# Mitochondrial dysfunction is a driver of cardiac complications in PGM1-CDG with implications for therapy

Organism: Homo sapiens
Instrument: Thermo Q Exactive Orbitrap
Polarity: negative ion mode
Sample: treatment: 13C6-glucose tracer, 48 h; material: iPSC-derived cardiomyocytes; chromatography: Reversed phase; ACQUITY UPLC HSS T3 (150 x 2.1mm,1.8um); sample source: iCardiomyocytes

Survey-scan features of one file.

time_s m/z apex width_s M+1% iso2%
2052 115.921 1.7e7 16 - -
2055 141.017 2.3e7 3 - -
2055 212.075 5.7e7 3 - -
2059 212.075 5.7e7 6 - -
2061 141.017 3.7e7 8 - -
2068 115.921 2.2e7 12 - -
2070 115.921 2.3e7 3 - -
2071 141.017 7.9e7 2 - -
2072 115.921 2.3e7 5 - -
2073 141.017 1.0e8 3 - -
2074 115.921 2.2e7 3 - -
2076 115.921 2.2e7 7 - -
2078 141.017 1.5e8 6 - -
2080 141.017 1.7e8 3 5 1
2080 223.020 3.4e7 8 - -
2081 305.023 3.4e7 19 - -
2081 115.921 1.8e7 3 - -
2081 387.026 1.8e7 17 11 -
2086 141.017 1.5e8 3 - -
2088 115.921 1.8e7 3 - -
2090 115.921 2.0e7 6 - -
2091 141.017 1.4e8 3 5 -
2097 115.921 1.7e7 11 - -
2104 141.017 6.0e7 2 0 -
2116 141.017 3.5e7 8 - -
2119 232.975 2.1e7 29 6 -
2119 217.003 2.1e7 35 7 1
2122 141.017 2.9e7 3 - -
2128 141.017 2.9e7 8 - -
2130 235.974 2.2e7 24 - -
2135 141.017 2.6e7 15 - -
2153 234.976 2.1e7 49 4 38
2153 141.017 2.1e7 6 - -
2157 141.017 2.0e7 24 - -
2174 235.974 2.9e7 50 - -
2174 234.976 2.2e7 27 - -
2194 235.974 2.9e7 31 - -
2194 234.976 2.0e7 31 - -
2214 235.974 2.5e7 2 - -
2214 212.075 1.7e7 2 - -
